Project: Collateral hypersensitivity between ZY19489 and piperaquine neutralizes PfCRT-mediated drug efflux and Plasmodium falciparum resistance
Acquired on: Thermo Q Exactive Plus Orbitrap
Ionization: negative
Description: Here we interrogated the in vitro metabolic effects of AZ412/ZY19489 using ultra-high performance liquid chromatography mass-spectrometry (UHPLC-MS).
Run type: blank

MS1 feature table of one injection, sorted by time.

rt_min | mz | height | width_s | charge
21.41 | 392.282 | 6.5e4 | 6 | -
21.41 | 485.433 | 6.2e4 | 7 | -
21.41 | 536.408 | 6.0e4 | 35 | -
21.42 | 340.250 | 2.0e5 | 9 | 1
21.42 | 449.340 | 1.4e5 | 11 | 1
21.42 | 478.318 | 8.6e4 | 11 | -
21.42 | 414.335 | 8.5e4 | 7 | -
21.42 | 455.329 | 8.0e4 | 6 | -
21.42 | 433.216 | 6.0e4 | 7 | -
21.42 | 456.354 | 5.9e4 | 15 | -
21.43 | 519.400 | 1.9e5 | 6 | 1
21.43 | 474.397 | 1.7e5 | 6 | -
21.43 | 389.292 | 1.7e5 | 9 | 1
21.43 | 368.329 | 1.6e5 | 6 | -
21.43 | 404.306 | 1.5e5 | 5 | -
21.44 | 425.303 | 3.4e5 | 7 | 1
21.44 | 379.298 | 3.2e5 | 7 | 1
21.44 | 424.308 | 2.9e5 | 8 | -
21.44 | 384.277 | 2.6e5 | 7 | 1
21.44 | 495.379 | 2.1e5 | 7 | -
21.44 | 364.287 | 1.1e5 | 7 | -
21.44 | 518.404 | 9.9e4 | 5 | -
21.44 | 509.433 | 8.9e4 | 18 | -
21.44 | 415.274 | 5.6e4 | 5 | -
21.46 | 334.241 | 2.6e5 | 5 | -
21.46 | 365.282 | 2.0e5 | 17 | 1
21.46 | 426.371 | 6.1e4 | 5 | -
21.47 | 378.249 | 5.3e5 | 5 | 1
21.47 | 569.510 | 2.9e5 | 21 | -
21.47 | 377.252 | 2.6e5 | 5 | -
21.47 | 471.417 | 1.0e5 | 16 | -
21.47 | 478.391 | 9.8e4 | 19 | -
21.47 | 472.340 | 7.4e4 | 8 | -
21.47 | 381.313 | 7.4e4 | 10 | -
21.47 | 438.335 | 7.2e4 | 8 | -
21.47 | 333.245 | 6.8e4 | 4 | -
21.48 | 382.261 | 1.8e5 | 6 | 1
21.48 | 258.208 | 1.1e5 | 6 | -
21.48 | 277.229 | 6.6e4 | 5 | -
21.48 | 463.331 | 6.2e4 | 8 | -
21.49 | 361.251 | 4.3e5 | 5 | 1
21.49 | 427.355 | 1.8e5 | 8 | 1
21.49 | 368.282 | 1.6e5 | 12 | -
21.49 | 367.217 | 1.1e5 | 5 | -
21.49 | 401.259 | 6.1e4 | 4 | -
21.49 | 258.150 | 6.0e4 | 4 | -
21.49 | 381.350 | 5.9e4 | 8 | -
21.50 | 485.360 | 3.3e5 | 15 | 1
21.50 | 461.317 | 6.6e4 | 8 | -
21.51 | 582.450 | 5.7e4 | 36 | -
21.52 | 386.292 | 4.1e5 | 6 | 1
21.52 | 453.335 | 3.8e5 | 7 | 1
21.52 | 299.234 | 1.8e5 | 6 | -
21.52 | 498.392 | 6.0e4 | 23 | -
21.53 | 376.263 | 3.3e5 | 5 | 1
21.53 | 402.266 | 1.7e5 | 10 | 1
21.53 | 391.275 | 1.1e5 | 8 | -
21.53 | 356.301 | 9.9e4 | 7 | -
21.53 | 438.324 | 8.9e4 | 10 | -
21.53 | 267.233 | 8.7e4 | 11 | -
21.53 | 610.591 | 8.6e4 | 10 | -
21.53 | 476.321 | 7.0e4 | 5 | -
21.53 | 428.339 | 6.6e4 | 5 | -
21.54 | 477.317 | 1.4e5 | 5 | -
21.54 | 469.285 | 8.0e4 | 5 | -
21.54 | 461.340 | 6.7e4 | 48 | -
21.54 | 299.223 | 6.2e4 | 8 | -
21.54 | 556.434 | 5.8e4 | 26 | -
21.55 | 392.246 | 1.4e5 | 7 | 1
21.55 | 582.523 | 1.1e5 | 37 | -
21.55 | 388.287 | 6.3e4 | 10 | -
21.56 | 455.314 | 2.8e5 | 7 | 1
21.56 | 510.428 | 1.2e5 | 6 | -
21.56 | 412.392 | 9.4e4 | 13 | -
21.57 | 399.360 | 3.5e5 | 6 | 1
21.57 | 468.353 | 1.7e5 | 7 | -
21.57 | 403.297 | 1.5e5 | 6 | 1
21.57 | 508.402 | 6.0e4 | 18 | -
21.57 | 430.282 | 5.9e4 | 14 | -
21.57 | 461.378 | 5.9e4 | 5 | -
21.57 | 397.344 | 5.8e4 | 13 | -
21.57 | 482.333 | 5.7e4 | 6 | -
21.58 | 533.433 | 7.7e4 | 6 | -
21.58 | 515.350 | 5.7e4 | 37 | -
21.59 | 269.213 | 3.8e5 | 5 | 1
21.59 | 393.313 | 3.4e5 | 10 | 1
21.59 | 442.330 | 5.6e4 | 12 | -
21.60 | 674.185 | 2.7e5 | 8 | 1
21.60 | 646.190 | 1.9e5 | 7 | 1
21.60 | 391.254 | 1.7e5 | 8 | 1
21.60 | 511.376 | 1.3e5 | 10 | 1
21.60 | 411.243 | 5.9e4 | 4 | -
21.61 | 306.208 | 4.7e5 | 5 | 1
21.61 | 313.250 | 8.2e4 | 5 | -
21.62 | 361.272 | 8.7e4 | 6 | -
21.62 | 477.371 | 8.3e4 | 31 | -
21.62 | 417.221 | 7.9e4 | 5 | -
21.63 | 371.329 | 1.9e5 | 19 | 1
21.63 | 472.413 | 1.4e5 | 14 | -
21.63 | 474.264 | 8.0e4 | 7 | -
21.63 | 372.313 | 8.0e4 | 8 | -
21.64 | 512.408 | 1.2e5 | 15 | -
21.65 | 431.313 | 3.8e5 | 5 | 1
21.65 | 299.260 | 3.7e5 | 9 | 1
21.65 | 499.340 | 1.2e5 | 10 | -
21.65 | 407.270 | 8.6e4 | 5 | -
21.65 | 489.278 | 7.3e4 | 5 | -
21.65 | 417.298 | 6.4e4 | 5 | -
21.67 | 431.324 | 8.7e4 | 5 | -
21.67 | 406.303 | 6.8e4 | 4 | -
21.68 | 519.400 | 4.1e5 | 8 | 1
21.68 | 304.229 | 4.1e5 | 6 | 1
21.68 | 474.397 | 3.8e5 | 8 | -
21.68 | 404.306 | 2.2e5 | 5 | -
21.68 | 518.404 | 2.1e5 | 8 | -
21.68 | 334.241 | 1.7e5 | 5 | -
21.68 | 378.249 | 1.7e5 | 5 | -
21.68 | 471.345 | 1.5e5 | 12 | 1
21.68 | 377.252 | 8.2e4 | 5 | -
21.68 | 364.298 | 6.1e4 | 5 | -
21.69 | 421.381 | 5.7e4 | 7 | -
21.70 | 827.759 | 7.1e4 | 6 | -
21.70 | 461.316 | 5.6e4 | 12 | -
21.71 | 495.379 | 3.7e5 | 8 | 1
21.71 | 517.440 | 2.3e5 | 8 | 1
21.71 | 445.321 | 1.5e5 | 10 | 1
21.71 | 373.263 | 1.3e5 | 7 | -
21.71 | 467.386 | 1.2e5 | 12 | -
21.71 | 487.357 | 1.1e5 | 9 | -
21.71 | 561.447 | 8.6e4 | 8 | -
21.71 | 516.444 | 6.0e4 | 8 | -
21.71 | 408.332 | 5.7e4 | 13 | -
21.71 | 457.358 | 5.7e4 | 6 | -
21.71 | 434.392 | 5.7e4 | 9 | -
21.72 | 395.365 | 2.7e5 | 7 | 1
21.72 | 376.287 | 6.5e4 | 11 | -
21.73 | 397.381 | 3.5e5 | 9 | 1
21.73 | 412.319 | 9.1e4 | 6 | -
21.73 | 445.365 | 5.6e4 | 15 | -
21.74 | 443.386 | 4.3e5 | 10 | 1
21.74 | 495.345 | 1.6e5 | 9 | 1
21.74 | 458.361 | 6.2e4 | 14 | -
21.75 | 460.376 | 3.0e5 | 8 | 1
21.75 | 792.722 | 1.1e5 | 5 | 1
21.76 | 337.206 | 4.5e5 | 5 | 1
21.76 | 528.475 | 3.1e5 | 7 | 1
21.76 | 416.313 | 1.0e5 | 5 | -
21.77 | 424.344 | 4.9e5 | 7 | 1
21.77 | 414.315 | 3.0e5 | 6 | -
21.77 | 378.339 | 1.8e5 | 8 | 1
21.77 | 466.391 | 1.1e5 | 6 | -
21.78 | 466.318 | 1.2e5 | 6 | -
21.78 | 403.274 | 1.1e5 | 12 | -
21.78 | 330.266 | 7.8e4 | 8 | -
21.78 | 391.297 | 5.6e4 | 7 | -
21.79 | 332.224 | 1.4e5 | 8 | 1
21.79 | 429.370 | 1.1e5 | 26 | -
21.79 | 501.355 | 6.8e4 | 18 | -
21.79 | 381.349 | 5.9e4 | 21 | -
21.80 | 531.455 | 2.2e5 | 9 | 1
21.81 | 333.208 | 6.1e4 | 4 | -
21.83 | 307.195 | 4.9e5 | 5 | 1
21.83 | 470.397 | 4.6e5 | 7 | 1
21.83 | 401.303 | 4.5e5 | 8 | 1
21.83 | 418.293 | 1.9e5 | 5 | -
21.83 | 337.287 | 1.7e5 | 7 | 1
21.83 | 349.250 | 1.2e5 | 5 | -
21.83 | 579.475 | 1.1e5 | 37 | 1
21.83 | 409.272 | 7.8e4 | 7 | -
21.83 | 540.475 | 7.3e4 | 42 | -
21.83 | 468.334 | 6.7e4 | 7 | -
21.83 | 510.417 | 6.5e4 | 8 | -
21.83 | 449.352 | 6.0e4 | 15 | -
21.84 | 540.439 | 1.1e5 | 12 | 1
21.84 | 443.350 | 9.8e4 | 18 | -
21.85 | 417.334 | 1.9e5 | 9 | 1
21.85 | 344.281 | 1.1e5 | 5 | -
21.85 | 290.213 | 6.9e4 | 5 | -
21.85 | 640.528 | 5.9e4 | 4 | -
21.86 | 339.201 | 5.2e5 | 8 | 1
21.86 | 473.397 | 1.5e5 | 9 | -
21.86 | 366.227 | 1.3e5 | 5 | -
21.86 | 334.239 | 1.1e5 | 9 | -
21.86 | 313.239 | 9.5e4 | 18 | -
21.86 | 459.324 | 7.2e4 | 10 | -
21.87 | 346.241 | 4.7e5 | 5 | 1
21.87 | 390.249 | 2.9e5 | 5 | 1
21.87 | 357.313 | 2.4e5 | 8 | 1
21.87 | 554.454 | 1.4e5 | 6 | 1
21.87 | 481.365 | 1.3e5 | 9 | -
21.87 | 389.252 | 1.3e5 | 5 | -
21.87 | 345.245 | 9.4e4 | 5 | -
21.87 | 552.402 | 7.3e4 | 13 | -
21.87 | 345.277 | 6.9e4 | 23 | -
21.88 | 271.228 | 3.4e5 | 6 | 1
21.88 | 403.319 | 1.4e5 | 21 | 1
21.89 | 489.278 | 9.5e4 | 6 | -
21.89 | 394.333 | 7.5e4 | 18 | -
21.89 | 425.376 | 5.7e4 | 14 | -
21.89 | 570.523 | 5.6e4 | 40 | -
21.90 | 420.277 | 2.4e5 | 8 | 1
21.90 | 454.355 | 2.4e5 | 10 | 1
21.91 | 459.337 | 1.1e5 | 6 | -
21.91 | 392.264 | 6.3e4 | 5 | -
21.92 | 286.239 | 4.3e5 | 6 | 1
21.92 | 487.263 | 8.7e4 | 5 | -
21.92 | 851.758 | 7.7e4 | 4 | -
21.92 | 348.257 | 5.9e4 | 6 | -
21.93 | 877.772 | 2.1e5 | 4 | 1
21.93 | 759.667 | 1.5e5 | 6 | 1
21.93 | 561.407 | 1.3e5 | 5 | 1
21.93 | 314.271 | 1.1e5 | 9 | -
21.93 | 604.418 | 9.8e4 | 6 | -
21.93 | 605.414 | 9.5e4 | 5 | -
21.93 | 485.350 | 8.0e4 | 8 | 1
21.93 | 531.423 | 7.9e4 | 5 | -
21.93 | 405.313 | 6.3e4 | 31 | -
21.93 | 586.517 | 5.6e4 | 8 | -
21.93 | 591.398 | 5.6e4 | 6 | -
21.94 | 855.790 | 4.5e5 | 4 | 1
21.94 | 523.379 | 3.5e5 | 6 | 1
21.94 | 493.400 | 1.9e5 | 7 | 1
21.94 | 503.424 | 1.0e5 | 5 | -
21.94 | 560.411 | 1.0e5 | 5 | -
21.94 | 625.337 | 9.3e4 | 6 | -
21.94 | 686.478 | 8.0e4 | 89 | -
21.94 | 547.431 | 7.8e4 | 6 | -
21.94 | 428.378 | 6.1e4 | 5 | -
21.94 | 468.381 | 5.7e4 | 11 | -
21.95 | 449.339 | 1.6e5 | 8 | 1
21.95 | 441.406 | 1.4e5 | 6 | 1
21.95 | 416.284 | 1.2e5 | 9 | -
21.95 | 460.290 | 9.7e4 | 9 | -
21.96 | 427.404 | 7.6e4 | 7 | -
21.96 | 380.282 | 6.4e4 | 8 | -
21.96 | 510.428 | 5.9e4 | 9 | -
21.98 | 442.366 | 1.5e5 | 6 | 1
21.99 | 339.302 | 2.7e5 | 7 | 1
21.99 | 485.433 | 1.8e5 | 25 | 1
21.99 | 408.277 | 1.6e5 | 6 | 1
21.99 | 373.272 | 1.3e5 | 6 | -
21.99 | 453.407 | 9.2e4 | 6 | -
22.00 | 338.271 | 2.8e5 | 6 | 1
22.00 | 381.233 | 2.3e5 | 5 | 1
22.00 | 266.213 | 2.2e5 | 6 | 1
22.00 | 326.271 | 1.9e5 | 8 | 1
22.00 | 364.287 | 1.5e5 | 8 | 1
22.00 | 537.426 | 1.4e5 | 11 | -
22.00 | 397.344 | 6.5e4 | 8 | -
22.00 | 757.669 | 6.0e4 | 6 | -
22.01 | 297.244 | 2.0e5 | 6 | 1
22.01 | 516.444 | 1.5e5 | 8 | -
22.01 | 478.318 | 1.2e5 | 5 | -
22.01 | 425.267 | 8.7e4 | 5 | -
22.02 | 500.371 | 9.2e4 | 12 | -
22.02 | 492.407 | 2.0e5 | 14 | 1
22.02 | 561.447 | 1.7e5 | 9 | -
22.02 | 324.255 | 1.4e5 | 6 | -
22.02 | 379.298 | 1.0e5 | 7 | -
22.02 | 378.249 | 7.8e4 | 5 | -
22.02 | 375.276 | 6.5e4 | 8 | -
22.02 | 365.246 | 6.0e4 | 8 | -
22.03 | 433.357 | 1.7e5 | 9 | 1
22.03 | 397.381 | 1.3e5 | 7 | 1
22.03 | 460.376 | 1.1e5 | 8 | -
22.03 | 507.345 | 1.0e5 | 8 | -
22.03 | 560.451 | 8.3e4 | 9 | -
22.04 | 499.340 | 8.7e4 | 6 | -
22.05 | 339.291 | 1.3e5 | 6 | 1
22.05 | 540.402 | 5.8e4 | 14 | -
22.06 | 483.345 | 4.1e5 | 7 | 1
22.06 | 474.397 | 4.0e5 | 5 | -
22.06 | 518.404 | 1.9e5 | 6 | -
22.06 | 743.654 | 7.9e4 | 5 | 1
22.07 | 495.379 | 4.3e5 | 7 | 1
22.07 | 519.400 | 3.5e5 | 6 | 1
22.07 | 428.314 | 2.2e5 | 7 | 1
22.07 | 509.363 | 1.4e5 | 7 | 1
22.07 | 527.444 | 1.1e5 | 15 | -
22.07 | 827.759 | 6.8e4 | 4 | 1
22.09 | 459.337 | 1.0e5 | 7 | 1
22.10 | 359.293 | 1.3e5 | 20 | 1
22.10 | 458.361 | 7.1e4 | 8 | -
22.10 | 344.281 | 5.6e4 | 22 | -
22.11 | 425.340 | 4.8e5 | 9 | 1
22.11 | 487.357 | 1.0e5 | 9 | 1
22.11 | 395.365 | 9.3e4 | 9 | -
22.11 | 393.350 | 8.0e4 | 28 | -
22.11 | 341.271 | 6.1e4 | 12 | -
22.12 | 596.575 | 1.5e5 | 9 | 1
22.12 | 425.259 | 1.3e5 | 5 | -
22.13 | 431.342 | 1.3e5 | 9 | 1
22.15 | 470.398 | 2.1e5 | 7 | 1
22.15 | 340.250 | 7.9e4 | 13 | -
22.15 | 496.376 | 5.9e4 | 6 | -
22.16 | 447.362 | 8.8e4 | 7 | -
22.16 | 299.260 | 7.1e4 | 7 | -
22.18 | 427.319 | 1.5e5 | 16 | 1
22.19 | 408.313 | 1.1e5 | 6 | 1
22.19 | 578.492 | 6.9e4 | 20 | -
22.20 | 528.476 | 1.9e5 | 10 | 1
22.20 | 412.308 | 8.7e4 | 16 | -
22.21 | 382.297 | 4.0e5 | 6 | 1
22.21 | 297.244 | 1.7e5 | 6 | 1
22.23 | 337.237 | 2.9e5 | 8 | 1
22.23 | 469.285 | 6.8e4 | 5 | -
22.24 | 361.259 | 1.5e5 | 7 | 1
22.24 | 316.255 | 1.4e5 | 8 | -
22.24 | 427.355 | 1.0e5 | 10 | -
22.24 | 467.386 | 6.3e4 | 16 | -
22.25 | 469.402 | 4.2e5 | 6 | 1
22.25 | 481.402 | 2.7e5 | 9 | 1
22.25 | 521.397 | 2.0e5 | 7 | 1
22.25 | 346.240 | 1.7e5 | 6 | 1
22.25 | 360.262 | 7.7e4 | 7 | -
22.25 | 340.287 | 6.3e4 | 9 | -
22.25 | 459.397 | 6.2e4 | 8 | -
22.27 | 415.355 | 1.7e5 | 15 | 1
22.27 | 501.356 | 1.3e5 | 6 | 1
22.28 | 406.345 | 8.8e4 | 10 | -
22.28 | 434.292 | 8.5e4 | 9 | 1
22.29 | 500.324 | 9.0e4 | 7 | -
22.29 | 476.280 | 7.2e4 | 8 | -
22.29 | 470.434 | 5.7e4 | 7 | -
22.30 | 485.361 | 4.3e5 | 7 | 1
22.30 | 455.350 | 3.1e5 | 9 | 1
22.30 | 348.219 | 6.2e4 | 8 | -
22.31 | 351.222 | 2.3e5 | 6 | 1
22.31 | 478.391 | 1.7e5 | 7 | 1
22.32 | 472.413 | 7.0e4 | 8 | -
22.33 | 492.407 | 4.3e5 | 8 | 1
22.34 | 479.376 | 5.8e4 | 11 | -
22.35 | 338.271 | 2.6e5 | 6 | 1
22.35 | 423.386 | 6.5e4 | 11 | 1
22.37 | 526.460 | 2.3e5 | 9 | 1
22.37 | 299.260 | 9.0e4 | 5 | -
22.38 | 498.356 | 1.4e5 | 7 | 1
22.38 | 428.377 | 5.6e4 | 2 | -
22.39 | 321.211 | 4.3e5 | 5 | 1
22.40 | 625.337 | 1.2e5 | 6 | 1
22.40 | 503.424 | 8.5e4 | 6 | 1
22.41 | 855.790 | 4.8e5 | 5 | 1
22.41 | 523.379 | 4.0e5 | 6 | 1
22.41 | 877.771 | 2.9e5 | 5 | 1
22.41 | 759.667 | 1.5e5 | 6 | 1
22.41 | 561.407 | 1.4e5 | 5 | 1
22.41 | 560.411 | 1.1e5 | 5 | -
22.41 | 485.350 | 9.2e4 | 8 | 1
22.41 | 547.431 | 8.4e4 | 5 | -
22.41 | 604.418 | 8.3e4 | 5 | -
22.41 | 605.414 | 7.7e4 | 6 | -
22.41 | 531.423 | 6.4e4 | 5 | -
22.41 | 591.397 | 6.2e4 | 8 | -
22.42 | 493.400 | 2.2e5 | 6 | 1
22.42 | 783.696 | 1.2e5 | 4 | 1
22.43 | 391.275 | 2.4e5 | 6 | 1
22.44 | 363.222 | 4.1e5 | 6 | 1
